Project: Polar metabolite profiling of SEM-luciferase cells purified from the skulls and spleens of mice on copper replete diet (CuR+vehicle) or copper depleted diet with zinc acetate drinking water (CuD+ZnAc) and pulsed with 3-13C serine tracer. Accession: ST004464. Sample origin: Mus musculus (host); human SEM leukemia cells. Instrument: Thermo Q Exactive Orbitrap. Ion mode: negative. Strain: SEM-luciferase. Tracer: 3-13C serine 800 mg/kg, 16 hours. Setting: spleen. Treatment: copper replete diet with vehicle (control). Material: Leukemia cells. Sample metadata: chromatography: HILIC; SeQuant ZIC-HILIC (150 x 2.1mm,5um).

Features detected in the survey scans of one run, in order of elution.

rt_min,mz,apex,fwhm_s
11.44,124.023,1.9e5,28
11.46,463.969,1.5e6,13
11.46,155.035,4.0e5,21
11.46,256.971,3.0e5,12
11.46,265.149,1.9e5,15
11.46,617.157,1.8e5,9
11.46,423.080,1.7e5,15
11.46,333.030,1.6e5,6
11.48,293.535,1.1e6,14
11.48,275.089,5.6e5,10
11.48,264.957,4.2e5,8
11.48,667.068,3.8e5,12
11.48,123.995,1.9e5,18
11.48,248.079,1.8e5,8
11.48,425.096,1.8e5,31
11.50,633.131,9.3e5,12
11.50,205.000,7.1e5,18
11.50,201.136,4.7e5,21
11.50,320.064,2.3e5,13
11.50,669.064,1.9e5,7
11.50,825.912,1.7e5,7
11.52,562.950,1.9e6,12
11.52,408.049,1.5e6,15
11.52,334.959,1.3e6,7
11.52,377.014,9.9e5,10
11.52,359.004,7.1e5,14
11.52,306.068,7.0e5,14
11.52,306.571,5.6e5,12
11.52,129.031,4.7e5,30
11.52,80.012,3.3e5,21
11.52,374.999,2.9e5,8
11.52,272.090,2.7e5,9
11.52,159.067,2.3e5,32
11.52,399.060,2.2e5,28
11.54,148.965,5.4e5,12
11.54,246.063,3.9e5,10
11.54,342.935,3.3e5,5
11.54,244.953,3.2e5,15
11.54,268.937,2.3e5,9
11.54,208.987,2.1e5,8
